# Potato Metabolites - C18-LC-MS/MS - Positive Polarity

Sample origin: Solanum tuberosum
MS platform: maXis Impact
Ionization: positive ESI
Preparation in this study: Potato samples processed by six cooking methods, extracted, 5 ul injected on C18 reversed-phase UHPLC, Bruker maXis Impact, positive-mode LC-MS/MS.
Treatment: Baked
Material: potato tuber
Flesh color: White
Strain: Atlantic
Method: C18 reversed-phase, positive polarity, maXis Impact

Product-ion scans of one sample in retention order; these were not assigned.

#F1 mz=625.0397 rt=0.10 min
186.963:2 269.937:2 289.943:2 331.953:3 351.959:3 393.969:4 411.983:1 413.979:3 415.972:3 455.987:4 475.993:5 477.988:7 478.991:2 540.005:18 541.007:4 558.014:6 622.029:100 623.030:38

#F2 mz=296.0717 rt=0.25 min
86.098:18 87.107:9 94.937:16 96.931:12 104.109:100 105.107:10 114.894:18 116.075:10 193.945:10 203.049:9 210.971:11 212.851:19 214.859:14 236.993:26 247.927:13 248.902:10 249.053:9 296.073:16

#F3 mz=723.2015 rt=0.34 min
87.044:2 104.071:8 201.015:2 208.974:4 212.850:2 214.842:1 248.899:7 250.899:2 306.901:1 381.083:100 381.965:2 382.085:15 383.082:12 622.033:20 623.038:2

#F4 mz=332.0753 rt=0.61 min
106.065:5 107.068:2 108.081:48 109.084:5 123.067:9 124.075:20 127.040:2 133.057:2 134.059:15 136.073:16 150.057:2 152.071:100 153.074:10 154.085:3 170.081:8 171.150:2 314.123:47 315.128:6

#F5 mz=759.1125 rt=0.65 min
103.055:1 121.065:41 122.071:4 136.064:1 138.091:19 139.094:2 330.061:3 331.066:1 455.984:1 477.993:1 540.006:3 558.019:2 613.171:1 622.028:100 622.153:1 623.029:15 624.035:2

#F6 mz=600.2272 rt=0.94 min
99.078:2 103.052:6 110.071:2 120.080:100 121.084:10 131.050:9 147.077:2 149.058:8 152.061:4 152.087:2 166.086:95 167.090:16 168.092:2 176.992:3 186.011:2 227.044:3 229.121:2 597.333:2

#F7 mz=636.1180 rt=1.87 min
130.034:9 133.063:9 136.061:100 136.098:12 137.064:23 137.988:9 138.014:12 161.058:21 189.142:11 234.113:10 244.114:9 262.010:9 262.142:18 293.204:9 305.053:9 316.192:10 319.190:11 417.732:9

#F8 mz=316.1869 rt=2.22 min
112.087:6 117.079:6 118.066:19 124.031:6 129.106:9 141.101:7 143.069:7 144.080:21 146.060:44 147.061:15 150.076:8 170.060:7 187.067:6 187.862:6 188.071:100 189.075:15 203.104:22 205.097:30

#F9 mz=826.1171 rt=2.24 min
132.081:1 146.060:2 188.071:33 189.074:5 205.097:19 206.101:3 540.009:2 622.029:100 623.030:15 624.032:3

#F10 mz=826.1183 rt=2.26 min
146.060:4 159.089:1 188.071:45 189.074:6 190.078:1 205.097:17 206.101:2 540.006:3 621.874:1 622.028:100 623.028:18 624.037:1

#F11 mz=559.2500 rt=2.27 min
95.030:1 97.030:2 112.051:3 116.024:1 128.049:1 132.077:2 144.083:2 146.060:16 147.065:1 159.091:5 188.071:100 189.074:14 190.072:1 205.097:20 206.101:6 229.156:1 341.062:1 353.089:2

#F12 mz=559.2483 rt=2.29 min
100.954:5 110.976:7 112.047:7 130.048:5 130.066:5 138.061:6 144.085:6 146.059:19 188.070:100 189.074:26 205.097:19 207.145:5 226.080:7 226.167:5 229.155:7 353.087:5 354.090:6 387.052:5
